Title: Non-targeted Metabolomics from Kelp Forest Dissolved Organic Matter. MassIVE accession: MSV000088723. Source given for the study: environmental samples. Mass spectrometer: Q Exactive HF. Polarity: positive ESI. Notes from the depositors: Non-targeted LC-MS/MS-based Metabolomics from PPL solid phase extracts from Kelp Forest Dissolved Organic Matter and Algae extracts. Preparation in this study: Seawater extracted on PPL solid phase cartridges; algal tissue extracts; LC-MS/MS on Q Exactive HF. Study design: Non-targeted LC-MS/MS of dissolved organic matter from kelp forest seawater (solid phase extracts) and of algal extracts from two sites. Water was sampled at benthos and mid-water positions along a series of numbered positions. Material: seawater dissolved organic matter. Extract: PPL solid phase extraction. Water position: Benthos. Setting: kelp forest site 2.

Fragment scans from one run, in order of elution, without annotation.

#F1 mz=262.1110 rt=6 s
#mz,I
67.0916,4
73.0474,44
91.0579,55
116.0536,4
218.7800,16
221.0844,14
239.0950,100

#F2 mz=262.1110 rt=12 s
#mz,I
73.0474,46
91.0578,58
221.0844,11
239.0949,100

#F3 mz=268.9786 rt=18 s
#mz,I
57.0708,3
72.0793,3
90.8794,3
96.1102,3
233.8461,3
235.9033,4
268.9783,100

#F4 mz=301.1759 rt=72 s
#mz,I
70.0656,22
74.0969,29
109.0648,22
117.0709,22
128.0708,23
194.1173,56
204.1012,26
222.1126,57
240.1230,100
283.1656,72

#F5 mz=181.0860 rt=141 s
#mz,I
79.0548,14
93.0704,20
107.0859,23
121.0650,18
135.0449,11
135.0807,38
139.0746,15
143.0341,12
163.0727,11
181.0849,100

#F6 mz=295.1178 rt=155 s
#mz,I
147.0801,56
161.0596,52
161.0963,100
163.0749,60
175.0760,77
189.0900,81
203.0700,53
203.1051,69
231.0988,71
277.1163,96

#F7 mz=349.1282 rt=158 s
#mz,I
74.0968,50
173.0960,53
215.1068,51
257.0812,47
257.1175,68
285.0775,48
285.1136,75
303.1273,65
313.0774,59
331.1268,100

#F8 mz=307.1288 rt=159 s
#mz,I
147.0803,25
173.0962,35
201.0906,36
215.1054,36
243.1032,25
261.1169,36
275.1388,43
289.1147,47
289.1540,42
307.1262,100

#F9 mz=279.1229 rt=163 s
#mz,I
86.0970,80
159.0805,83
173.0965,78
187.0750,80
205.0834,72
215.1056,73
233.0785,71
233.1199,69
247.1116,92
261.1208,100

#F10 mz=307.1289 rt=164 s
#mz,I
173.0963,38
187.0750,28
201.0908,35
215.1062,42
243.1029,32
261.1181,40
275.1390,47
289.1155,42
289.1541,34
307.1263,100

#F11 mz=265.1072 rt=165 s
#mz,I
131.0855,66
145.1013,69
159.0805,93
163.0750,58
173.0959,96
177.0902,79
191.1050,68
205.0839,67
219.0985,100
247.1042,83

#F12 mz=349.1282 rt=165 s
#mz,I
157.1015,52
173.0961,70
185.0963,55
201.0901,66
239.1065,49
257.0831,52
257.1184,71
285.1155,61
303.1281,82
331.1253,100

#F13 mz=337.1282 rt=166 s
#mz,I
157.1012,51
159.0807,52
173.0962,50
185.0966,57
189.0900,48
201.0907,50
203.1060,54
273.1151,63
291.1291,60
319.1275,100

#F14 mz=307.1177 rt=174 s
#mz,I
145.1012,60
159.0803,56
173.0961,77
187.1120,66
201.0908,74
215.1060,86
243.1031,66
261.1163,82
289.1143,100
289.1537,82

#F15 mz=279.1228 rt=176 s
#mz,I
119.0859,70
131.0856,63
145.1014,78
159.0805,78
173.0962,100
187.0752,61
187.1115,81
215.1055,86
233.1186,79
261.1189,70

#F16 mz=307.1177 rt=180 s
#mz,I
145.1007,54
159.0802,55
173.0960,100
187.1116,62
201.0908,72
215.1056,88
243.1019,79
261.1143,86
289.1135,83
289.1533,61

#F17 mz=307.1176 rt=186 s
#mz,I
145.1013,62
159.0807,67
173.0962,87
187.1118,64
201.0902,87
215.1058,94
243.1030,80
261.1184,100
289.1143,92
289.1534,51

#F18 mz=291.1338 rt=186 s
#mz,I
124.0760,19
143.0857,20
157.1016,24
173.0967,19
189.0912,20
199.1108,22
203.1048,19
245.1196,28
273.1195,25
291.1320,100

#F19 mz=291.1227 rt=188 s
#mz,I
157.1010,78
173.0962,61
185.0962,72
189.0906,66
199.1116,100
217.0838,63
227.1055,63
231.0988,63
245.1195,90
273.1196,91

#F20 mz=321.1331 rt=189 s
#mz,I
145.1010,64
159.0801,69
173.0961,75
187.1114,77
201.0904,86
215.1060,91
229.0848,75
257.1182,82
275.1323,92
303.1295,100

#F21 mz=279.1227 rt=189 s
#mz,I
145.1013,81
159.0805,72
173.0963,99
187.0756,73
187.1114,83
191.1069,60
215.1057,83
219.0999,65
233.1153,100
261.1167,80

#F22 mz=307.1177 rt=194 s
#mz,I
145.1012,78
159.0804,70
159.1167,56
173.0961,94
187.1118,74
201.0905,85
215.1061,99
243.1016,100
261.1137,84
289.1123,88

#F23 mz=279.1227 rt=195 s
#mz,I
145.1012,78
159.0804,73
161.0958,56
173.0960,85
187.1118,100
191.1054,62
215.1059,90
219.0999,64
233.1189,94
261.1173,71

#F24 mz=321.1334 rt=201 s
#mz,I
159.0803,74
173.0963,100
187.1118,74
201.0909,71
215.1051,72
229.0843,69
229.1214,84
257.1180,87
275.1308,74
303.1281,94

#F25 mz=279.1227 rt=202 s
#mz,I
145.1010,75
159.0806,80
163.0757,54
173.0961,100
187.1117,85
191.1059,65
215.1063,76
219.0993,65
233.1177,94
261.1154,55

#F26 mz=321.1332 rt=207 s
#mz,I
145.1014,65
157.1010,65
159.1169,63
173.0966,67
201.0909,83
215.1058,82
229.1211,78
257.1189,89
275.1297,100
303.1280,84

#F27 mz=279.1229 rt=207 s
#mz,I
145.1012,76
159.0806,71
159.1172,56
173.0963,86
187.1121,82
191.1065,59
215.1063,89
219.1003,57
233.1180,100
261.1174,69

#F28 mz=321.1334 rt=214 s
#mz,I
143.0860,72
145.1012,71
173.0960,86
187.1113,81
201.0906,85
215.1062,97
229.1218,73
257.1185,92
275.1305,88
303.1278,100

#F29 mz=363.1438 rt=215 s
#mz,I
159.0805,50
173.0964,53
201.0908,49
215.1060,49
229.1215,52
271.1337,52
299.1289,72
317.1427,49
345.1371,55
363.1474,100

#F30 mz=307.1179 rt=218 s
#mz,I
145.1012,64
159.0805,66
173.0964,93
187.1120,71
201.0912,77
215.1068,100
243.1015,74
261.1130,89
275.0379,57
289.1104,70

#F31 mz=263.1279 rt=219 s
#mz,I
145.1011,70
157.1016,80
161.0964,86
171.1168,70
175.1118,84
189.0906,100
203.1058,84
217.0852,89
217.1213,98
245.1183,78

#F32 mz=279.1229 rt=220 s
#mz,I
131.0856,56
145.1012,86
159.0802,66
173.0965,100
187.1117,97
191.1060,58
215.1062,79
219.1004,64
233.1159,100
261.1149,59

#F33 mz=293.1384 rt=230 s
#mz,I
145.1013,70
159.1169,71
173.0961,89
187.1120,100
201.0911,90
201.1268,69
205.1215,62
229.1222,75
247.1320,71
275.1308,64

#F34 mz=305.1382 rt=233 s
#mz,I
145.1015,69
157.1013,86
171.1167,97
173.0965,68
185.0959,72
199.1114,94
213.1265,74
217.1207,69
241.1221,73
259.1331,100

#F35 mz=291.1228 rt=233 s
#mz,I
145.1012,63
157.1012,63
171.1169,69
185.0962,78
199.1119,84
203.1059,77
217.1206,67
227.1067,67
245.1186,100
273.1185,91

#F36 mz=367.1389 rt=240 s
#mz,I
74.0970,48
173.0966,39
215.1070,50
229.1217,42
257.1169,49
285.1115,41
303.1222,51
321.1331,39
349.1252,42
367.1423,100

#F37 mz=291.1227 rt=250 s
#mz,I
157.1013,59
171.1170,62
185.0958,52
199.1113,63
203.1062,65
217.1227,56
231.1000,58
245.1179,88
273.1166,57
291.1260,100

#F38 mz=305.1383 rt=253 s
#mz,I
157.1016,62
159.1171,46
171.1170,57
173.0962,55
199.1122,58
213.1274,52
241.1222,61
259.1327,81
287.1292,47
305.1416,100

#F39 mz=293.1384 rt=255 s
#mz,I
145.1010,47
159.1169,60
173.0966,73
187.1120,69
201.1278,57
229.1220,64
233.1162,50
247.1316,59
275.1310,71
293.1423,100

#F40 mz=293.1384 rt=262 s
#mz,I
145.1012,61
159.1171,60
173.0964,64
187.1115,75
201.0916,51
201.1272,67
229.1231,72
247.1327,86
275.1289,57
293.1417,100

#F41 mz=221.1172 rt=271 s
#mz,I
105.0703,33
119.0858,40
133.1013,49
147.1168,34
161.0961,100
165.0541,32
175.0751,30
175.1118,56
203.1063,51
221.1142,68

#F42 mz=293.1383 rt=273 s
#mz,I
145.1013,53
159.1168,50
173.0961,52
187.1119,80
201.1271,54
229.1225,70
233.1160,49
247.1316,71
275.1279,59
293.1393,100

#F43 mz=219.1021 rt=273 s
#mz,I
105.0704,35
131.0858,56
145.1013,100
159.0805,49
159.1169,95
173.0962,81
173.1326,71
177.0909,37
191.1068,37
219.0995,92

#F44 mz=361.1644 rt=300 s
#mz,I
107.0856,34
173.0959,32
199.1110,33
227.1057,34
255.1384,35
269.1537,37
297.1489,45
315.1596,50
343.1569,44
361.1684,100

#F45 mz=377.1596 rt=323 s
#mz,I
93.0706,13
119.0858,15
157.1013,14
173.0962,15
271.1330,15
285.1483,15
313.1433,19
331.1536,15
359.1440,14
377.1573,100

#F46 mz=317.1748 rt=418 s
#mz,I
105.0702,30
119.0859,32
145.1013,33
155.0856,37
157.1014,41
197.1325,39
215.1424,38
271.1685,49
299.1642,43
317.1736,100

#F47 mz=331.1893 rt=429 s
#mz,I
119.0855,13
159.1168,12
171.1172,13
177.0902,15
183.1161,15
218.2234,15
267.1743,12
285.1844,14
313.1791,19
331.1888,100

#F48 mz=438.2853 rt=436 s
#mz,I
57.0706,12
58.1718,2
68.7309,2
73.4354,3
74.0970,100
131.6259,2
217.8449,12
327.5924,3

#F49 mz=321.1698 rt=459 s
#mz,I
81.0703,16
95.0858,21
107.0856,18
119.0856,25
121.1012,16
133.1011,21
173.1327,18
201.1271,16
243.1370,17
321.1681,100

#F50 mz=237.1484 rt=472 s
#mz,I
107.0859,22
111.0808,100
135.0807,31
177.0915,19
177.1280,20
191.1428,25
213.9221,19
218.9221,19
219.1374,24
237.1466,53

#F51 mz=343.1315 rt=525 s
#mz,I
81.0702,10
93.0700,12
95.0863,9
107.0855,9
121.1018,10
133.1012,12
145.1013,10
183.1161,10
297.1836,11
343.1314,100

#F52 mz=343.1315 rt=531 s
#mz,I
93.0704,6
107.0864,8
161.0962,7
163.0280,13
215.1063,6
251.1067,6
283.1675,7
297.1838,8
325.1805,8
343.1318,100

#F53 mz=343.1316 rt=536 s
#mz,I
79.0547,4
95.0861,8
105.0701,5
119.0859,6
133.1007,5
159.1168,5
231.8870,5
283.1696,5
303.3358,5
343.1307,100

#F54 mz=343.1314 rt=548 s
#mz,I
81.0704,10
93.0704,8
105.0702,8
107.0857,7
145.1014,5
147.1176,5
159.0807,5
209.1329,6
297.1847,5
343.1319,100

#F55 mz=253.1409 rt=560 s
#mz,I
57.0705,11
81.0704,11
95.0859,14
98.9846,9
107.0858,9
169.1015,9
183.1162,9
211.0938,12
211.1133,9
253.1399,100

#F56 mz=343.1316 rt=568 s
#mz,I
69.0705,10
74.0970,14
81.0703,11
95.0160,10
95.0859,16
107.0857,12
109.1019,9
121.1017,12
169.1017,10
343.1311,100

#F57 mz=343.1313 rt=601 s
#mz,I
69.0703,5
81.0703,9
93.0702,4
95.0860,8
107.0857,4
159.0809,4
220.0196,11
283.1703,5
297.1864,5
343.1316,100

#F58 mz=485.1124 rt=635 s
#mz,I
74.0969,21
112.8638,5
133.1003,7
173.7916,5
217.0121,11
217.0376,21
228.2304,5
283.2619,5
303.3269,8
485.1122,100

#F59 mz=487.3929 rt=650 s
#mz,I
57.0706,9
74.0970,100
303.3288,10
452.9690,4

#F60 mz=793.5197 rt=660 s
#mz,I
74.0971,39
180.8622,3
281.7421,3
303.3414,4
335.1652,100
348.1245,3
353.1745,4
376.1911,11
408.3598,3
408.4298,3

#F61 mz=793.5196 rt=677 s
#mz,I
74.0970,40
108.8830,5
177.2170,5
198.8707,5
219.0311,6
335.1252,8
335.1656,100
376.1917,11
572.4662,5

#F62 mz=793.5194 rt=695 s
#mz,I
57.0706,3
74.0970,43
129.0726,3
217.7812,15
303.3222,5
332.9487,3
335.1648,100
376.1904,14
427.8026,4
431.9277,4

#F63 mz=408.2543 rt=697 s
#mz,I
57.0709,17
74.0970,100
97.9632,6
218.7858,11
218.8092,25
273.1012,6
281.7876,5
303.3268,7
335.1628,27

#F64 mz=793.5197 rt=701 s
#mz,I
74.0970,38
85.0765,3
303.3347,9
335.1189,4
335.1652,100
353.1778,4
372.3070,2
376.1920,13
408.2551,3
721.4225,2

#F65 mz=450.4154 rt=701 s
#mz,I
57.0707,11
64.0732,5
74.0971,100
87.1123,4
153.0576,5
219.1127,18

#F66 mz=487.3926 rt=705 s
#mz,I
57.0705,7
74.0970,100
279.2556,4
303.3120,6

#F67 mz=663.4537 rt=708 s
#mz,I
55.0283,4
57.0706,23
251.0461,4
327.0781,37
383.1404,47
439.2033,58
495.2659,100
551.3283,38
607.3892,9
663.4547,3

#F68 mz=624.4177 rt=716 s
#mz,I
57.0705,14
74.0971,100
89.0604,4
303.3177,5

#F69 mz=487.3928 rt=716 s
#mz,I
74.0970,100
90.8834,4
217.0482,30
303.3180,6

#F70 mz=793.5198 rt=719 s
#mz,I
74.0970,33
80.0651,2
103.9142,3
298.1801,3
303.3178,8
335.1649,100
376.1922,12
507.2579,3

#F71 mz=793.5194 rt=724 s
#mz,I
57.0706,4
74.0971,30
96.0787,4
303.3336,6
335.1650,100
376.1913,14
793.5312,3

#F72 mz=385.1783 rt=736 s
#mz,I
53.9285,4
303.3397,5
385.1821,100

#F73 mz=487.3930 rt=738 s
#mz,I
74.0971,100
84.9149,8
303.3419,14
341.3598,9

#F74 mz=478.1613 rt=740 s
#mz,I
66.9084,5
74.0971,12
129.9875,6
136.1819,5
143.8576,4
217.7910,24
303.3258,6
325.2707,16
371.1626,100
412.1936,8

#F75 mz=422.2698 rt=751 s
#mz,I
50.2206,4
57.0706,8
72.2132,4
74.0970,100
100.3913,5
104.2793,4
112.4444,4
220.4297,12
349.1832,19

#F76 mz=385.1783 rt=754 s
#mz,I
74.0967,6
303.3225,14
385.1812,100

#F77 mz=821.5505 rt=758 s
#mz,I
74.0969,42
113.9303,5
279.2307,5
303.3403,11
349.1806,100
367.1954,6
390.2055,17

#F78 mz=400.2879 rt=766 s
#mz,I
57.0704,19
74.0971,100
115.9523,3
212.2098,3

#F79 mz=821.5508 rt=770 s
#mz,I
74.0971,43
86.9606,4
217.1658,5
232.9597,4
255.9097,4
349.1807,100
390.2065,14
486.9972,4
540.7310,4
735.9991,5

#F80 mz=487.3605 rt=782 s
#mz,I
74.0971,23
303.3408,10
352.0804,4
455.3485,5
487.3627,100

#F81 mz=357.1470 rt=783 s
#mz,I
217.0409,18
303.3127,6
303.3449,4
357.1468,100

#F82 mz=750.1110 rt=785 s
#mz,I
62.9822,3
90.9770,7
101.1021,3
113.0896,3
129.9876,8
371.1626,100
412.1886,4
439.1493,17
478.1589,12

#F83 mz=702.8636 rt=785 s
#mz,I
78.9710,5
90.9772,63
150.0214,5
158.9646,60
226.9517,100
371.1619,8

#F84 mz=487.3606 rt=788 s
#mz,I
74.0970,15
101.1111,3
303.3332,10
359.3177,3
487.3619,100

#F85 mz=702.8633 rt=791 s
#mz,I
90.9771,74
158.9642,61
162.0594,4
226.9512,100
371.1611,9
385.4258,6
406.4611,5
588.0656,5

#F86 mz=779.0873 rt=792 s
#mz,I
90.9771,12
158.9642,6
217.8418,8
226.9521,4
303.3296,4
371.1628,100
371.2165,5
412.1888,3
439.1508,34
507.1335,5

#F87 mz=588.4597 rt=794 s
#mz,I
74.0973,6
127.1385,4
145.0419,4
169.8994,4
217.2194,18
303.3416,7
348.2495,20
588.4594,100

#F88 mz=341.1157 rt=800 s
#mz,I
52.9003,4
96.0001,4
165.1662,4
341.1152,100

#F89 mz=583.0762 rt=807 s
#mz,I
74.0968,3
90.9772,24
142.9385,19
158.9639,7
218.0957,8
303.3188,3
311.1263,100
352.1520,3
379.1139,12
527.6202,2

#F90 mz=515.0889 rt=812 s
#mz,I
90.9773,11
106.9147,2
142.9386,24
165.1576,2
303.3146,3
303.3461,3
311.1265,100
352.1534,3
379.1134,7
487.2482,4

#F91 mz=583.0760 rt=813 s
#mz,I
74.0970,10
90.9773,31
113.0011,5
142.9388,20
158.9641,12
268.9941,6
311.1265,100
352.1521,6
379.1151,12
503.3499,6

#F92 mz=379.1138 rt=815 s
#mz,I
90.9767,5
125.9837,3
142.9388,72
153.8961,3
311.1265,100
311.1584,2
352.1527,9

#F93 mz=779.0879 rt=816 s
#mz,I
66.0916,3
90.9771,13
147.1572,3
178.9411,4
303.3252,5
371.1629,100
412.1902,5
439.1497,23
507.1353,6
604.0308,4

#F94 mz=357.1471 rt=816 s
#mz,I
166.0192,6
303.3177,14
303.3521,8
357.1465,100

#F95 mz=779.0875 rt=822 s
#mz,I
90.9771,8
158.9643,5
217.0311,14
226.9506,3
303.3382,4
371.1626,100
371.2163,4
439.1502,27
507.1386,8
750.0190,3

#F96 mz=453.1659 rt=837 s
#mz,I
90.9771,32
184.8409,3
216.8579,23
303.3424,5
358.1486,3
362.8242,3
385.1782,100
391.8273,3
426.2043,4
427.2219,3

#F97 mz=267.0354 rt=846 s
#mz,I
57.0705,10
73.0474,100
91.0579,85
114.0737,7
211.0280,8
227.0233,9
229.0011,36
252.9836,20
265.0201,20
267.0352,18

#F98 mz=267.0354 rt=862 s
#mz,I
73.0474,100
91.0579,87
225.0427,6
227.0226,9
229.0015,42
248.9895,6
251.0045,9
252.9829,27
265.0192,19
267.0354,21

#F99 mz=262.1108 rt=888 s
#mz,I
59.9530,3
73.0474,49
91.0578,47
116.0529,4
209.0307,4
219.7953,12
221.0847,11
239.0948,100

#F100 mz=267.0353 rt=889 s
#mz,I
73.0475,100
91.0579,88
225.0424,6
227.0226,11
229.0014,36
247.0131,7
251.0041,8
252.9834,26
265.0194,20
267.0349,20
